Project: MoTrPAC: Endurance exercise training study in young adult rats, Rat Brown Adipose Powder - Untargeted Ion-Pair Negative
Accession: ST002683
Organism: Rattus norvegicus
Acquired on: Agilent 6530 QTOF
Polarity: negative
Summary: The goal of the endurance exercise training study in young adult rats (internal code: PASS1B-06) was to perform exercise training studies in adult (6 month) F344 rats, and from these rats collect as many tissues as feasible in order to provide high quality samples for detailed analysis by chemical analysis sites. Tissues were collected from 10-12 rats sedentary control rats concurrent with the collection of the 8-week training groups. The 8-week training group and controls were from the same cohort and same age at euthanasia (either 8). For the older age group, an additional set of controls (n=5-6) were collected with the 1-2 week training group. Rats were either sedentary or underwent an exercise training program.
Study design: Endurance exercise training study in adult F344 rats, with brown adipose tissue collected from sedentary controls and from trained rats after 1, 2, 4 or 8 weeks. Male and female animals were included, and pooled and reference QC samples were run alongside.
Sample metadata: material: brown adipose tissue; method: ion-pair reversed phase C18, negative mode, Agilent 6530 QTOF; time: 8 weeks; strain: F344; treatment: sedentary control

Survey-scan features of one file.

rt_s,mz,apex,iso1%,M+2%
55,116.929,1.6e4,-,-
62,748.022,1.3e4,-,-
63,501.001,1.6e5,13,16
63,583.007,1.5e5,15,17
63,665.014,1.0e5,19,-
63,762.995,9.9e4,-,-
63,567.032,7.2e4,16,12
63,59.017,6.7e4,-,-
63,682.988,4.0e4,19,-
63,927.008,3.0e4,-,-
63,681.992,2.6e4,-,-
63,725.025,2.3e4,-,-
63,838.982,2.2e4,-,-
63,494.980,1.7e4,-,-
63,405.019,1.5e4,-,-
63,905.012,1.4e4,-,-
63,936.964,1.3e4,-,-
64,854.957,1.3e4,36,-
66,141.023,3.7e5,5,1
66,418.994,2.0e5,10,16
66,598.982,2.0e5,18,24
66,614.957,1.9e5,14,30
66,696.964,1.8e5,17,32
66,516.975,1.7e5,14,24
66,680.989,1.5e5,-,-
66,778.970,1.4e5,20,34
66,321.012,1.4e5,-,-
66,794.945,1.4e5,20,42
66,434.968,1.4e5,10,24
66,712.938,1.3e5,18,42
66,336.987,1.2e5,9,14
66,876.952,1.1e5,22,43
66,156.998,9.4e4,-,-
66,532.950,9.1e4,14,32
66,892.926,8.9e4,21,50
66,860.977,8.6e4,23,37
66,630.931,8.4e4,-,-
66,810.920,8.1e4,19,50
66,974.933,7.6e4,29,47
66,958.958,6.8e4,27,43
66,990.908,5.7e4,28,53
66,728.913,5.3e4,18,47
66,1056.940,5.3e4,34,54
66,1072.915,4.7e4,35,61
66,908.901,4.6e4,23,54
66,1040.965,4.2e4,32,46
66,1154.922,3.8e4,35,57
66,352.961,3.7e4,10,19
66,450.943,3.5e4,15,30
66,1138.947,3.5e4,40,51
66,632.931,3.4e4,17,17
66,826.894,3.0e4,22,54
66,1088.890,2.9e4,-,-
66,1170.897,2.8e4,38,70
66,1006.883,2.5e4,28,63
66,548.924,2.0e4,-,-
66,1090.891,1.9e4,-,-
66,646.906,1.9e4,-,-
66,404.022,1.7e4,-,-
66,1186.873,1.6e4,-,-
66,924.876,1.5e4,-,-
72,220.119,1.2e5,-,-
72,146.082,4.8e4,-,-
73,179.056,4.3e4,-,-
73,104.036,2.3e4,-,-
73,239.077,2.0e4,-,-
73,131.047,1.8e4,-,-
74,145.062,8.5e4,8,-
74,316.117,6.1e4,13,-
74,285.113,3.4e4,-,-
74,667.231,3.4e4,-,-
74,402.165,3.3e4,17,-
74,214.049,3.1e4,-,-
74,242.080,3.0e4,7,-
74,500.168,1.7e4,-,-
74,924.333,1.5e4,-,-
74,306.168,1.5e4,-,-
74,361.139,1.3e4,-,-
75,381.111,1.7e5,14,7
75,410.128,8.9e4,17,-
75,660.157,4.5e4,21,22
75,785.172,3.0e4,26,-
75,792.245,2.8e4,-,-
75,910.187,2.3e4,-,-
75,1035.201,2.1e4,-,-
75,1042.275,2.0e4,-,-
75,1167.288,1.7e4,-,-
76,499.052,1.8e5,13,21
76,874.096,1.2e5,27,38
76,749.081,1.2e5,20,31
76,624.066,9.2e4,20,28
76,631.139,9.2e4,-,-
76,999.111,8.5e4,27,-
76,756.153,8.3e4,-,-
76,881.168,7.0e4,-,-
76,1131.197,6.5e4,39,43
76,1006.183,6.2e4,-,-
76,1124.126,5.9e4,-,-
76,506.123,4.2e4,-,-
76,79.958,3.7e4,-,-
76,1126.123,3.4e4,-,-
76,1008.181,2.2e4,29,-
76,883.166,2.2e4,25,-
76,839.122,2.1e4,-,-
76,964.136,2.0e4,-,-
76,589.093,1.9e4,-,-
76,758.152,1.9e4,25,-
76,633.137,1.5e4,-,-
77,124.008,4.3e5,3,5
77,249.022,2.4e5,7,9
77,880.151,7.2e4,-,-
77,755.136,5.5e4,-,-
77,1005.166,3.9e4,-,-
77,887.220,3.2e4,-,-
77,1130.180,2.7e4,-,-
77,374.037,1.7e4,-,-
78,505.107,1.1e5,-,-
78,630.121,9.8e4,-,-
78,636.176,7.7e4,-,-
78,886.205,5.9e4,-,-
78,637.191,4.1e4,-,-
78,364.092,2.7e4,13,-
78,762.207,2.7e4,-,-
79,511.161,6.3e4,20,10
79,380.092,2.7e4,-,-
79,387.165,2.3e4,-,-
79,898.314,1.7e4,-,-
79,773.300,1.6e4,37,-
79,643.249,1.4e4,-,-
80,779.355,8.5e4,31,-
80,88.041,7.3e4,4,-
80,452.139,5.2e4,-,-
80,367.106,4.5e4,-,-
80,397.117,2.8e4,-,-
80,648.286,2.2e4,-,-
80,427.127,2.1e4,17,-
80,517.216,1.4e4,-,-
80,310.126,1.3e4,-,-
81,130.064,7.3e4,7,-
81,595.317,3.9e4,-,-
81,667.363,1.8e4,-,-
81,464.248,1.7e4,-,-
81,327.125,1.4e4,26,-
81,333.179,1.3e4,-,-
82,228.081,3.0e4,-,-
82,353.096,2.0e4,-,-
83,125.018,2.6e4,-,-
83,457.169,2.1e4,-,-
84,255.111,1.9e4,-,-
85,140.012,3.6e4,-,-
85,242.080,1.8e4,-,-
85,78.960,1.5e4,-,-
86,116.072,3.5e4,7,-
98,303.013,1.3e4,26,-
104,111.020,2.3e4,-,-
107,148.044,2.2e4,8,-
108,306.034,1.8e4,-,-
108,230.047,1.7e4,12,-
108,319.077,1.4e4,-,-
110,388.036,1.4e4,23,-
110,226.084,1.3e4,16,-
115,141.017,1.6e4,-,-
116,217.004,3.6e4,10,-
116,381.010,1.8e4,14,-
116,463.013,1.4e4,-,-
116,374.993,1.3e4,15,-
117,299.007,2.0e4,-,-
117,234.976,1.9e4,10,40
128,980.017,3.6e5,22,5
128,1037.931,1.1e5,32,9
128,1051.945,2.1e4,36,-
128,982.993,1.7e4,-,-
131,180.067,3.4e4,10,-
132,333.143,1.5e4,21,-
133,283.164,1.4e4,-,-
135,151.026,6.0e4,8,-
140,288.077,1.9e4,-,-
143,283.164,5.5e4,14,-
143,130.088,3.5e4,11,-
143,436.243,2.7e4,21,-
143,289.184,2.2e4,9,-
143,430.224,2.1e4,26,-
143,359.151,2.1e4,20,-
143,130.945,2.1e4,-,-
143,212.091,1.9e4,12,-
143,99.926,1.5e4,-,-
143,589.319,1.4e4,24,-
143,518.246,1.3e4,26,-
143,380.177,1.3e4,17,-
144,243.063,8.2e4,11,2
144,374.157,6.7e4,20,3
144,365.169,1.8e4,15,-
144,512.227,1.5e4,27,-
145,441.153,1.4e4,25,-
145,396.139,1.4e4,28,-
146,116.929,1.4e5,-,-
146,117.929,1.6e4,-,-
146,360.999,1.3e4,21,-
154,217.003,2.7e4,-,-
155,299.006,1.3e4,-,-
